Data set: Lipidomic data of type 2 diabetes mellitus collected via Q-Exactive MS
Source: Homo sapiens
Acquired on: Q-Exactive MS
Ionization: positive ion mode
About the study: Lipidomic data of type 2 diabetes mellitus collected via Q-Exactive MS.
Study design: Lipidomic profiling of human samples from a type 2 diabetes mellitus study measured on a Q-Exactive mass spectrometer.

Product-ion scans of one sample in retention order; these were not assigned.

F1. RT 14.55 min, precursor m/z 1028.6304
strong (>30%): 184.0733 834.6005
medium (5-30%): 86.0970 125.0000 835.6039

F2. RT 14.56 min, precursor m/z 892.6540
strong (>30%): 184.0733
medium (5-30%): 834.6006 86.0970 125.0000
weak (<5%): 835.6061 92.0217 185.0770

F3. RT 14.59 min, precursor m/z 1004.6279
strong (>30%): 184.0732
medium (5-30%): 810.6000 86.0970 124.9999 811.6022

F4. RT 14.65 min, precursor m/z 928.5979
strong (>30%): 184.0733
medium (5-30%): 734.5690 86.0970 125.0000
weak (<5%): 735.5718

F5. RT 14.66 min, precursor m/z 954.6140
strong (>30%): 184.0733
medium (5-30%): 760.5847 86.0970 124.9999
weak (<5%): 761.5886 185.0769

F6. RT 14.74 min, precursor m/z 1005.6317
strong (>30%): 184.0733
medium (5-30%): 810.6003 811.6035 86.0970 125.0000 185.0769

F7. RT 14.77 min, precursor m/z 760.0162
strong (>30%): 184.0733
medium (5-30%): 86.0970 125.0000
weak (<5%): 60.0816

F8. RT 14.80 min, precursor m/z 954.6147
strong (>30%): 184.0733
medium (5-30%): 760.5843 86.0970 124.9999 761.5888

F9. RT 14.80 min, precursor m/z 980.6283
strong (>30%): 184.0732
medium (5-30%): 786.5998 86.0970 124.9999
weak (<5%): 787.6027

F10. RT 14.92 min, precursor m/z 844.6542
strong (>30%): 184.0733
medium (5-30%): 86.0970 786.5996 124.9999
weak (<5%): 60.0816 787.5992

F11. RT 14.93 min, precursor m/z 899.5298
strong (>30%): 195.0361 116.9682 237.0828
medium (5-30%): 184.0733 134.9787
weak (<5%): 152.9890 238.0862 196.0394

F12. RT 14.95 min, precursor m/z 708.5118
strong (>30%): 495.2662 663.4537 439.2033 383.1408 551.3289 327.0779 607.3909
medium (5-30%): 708.5109 664.4561 496.2696
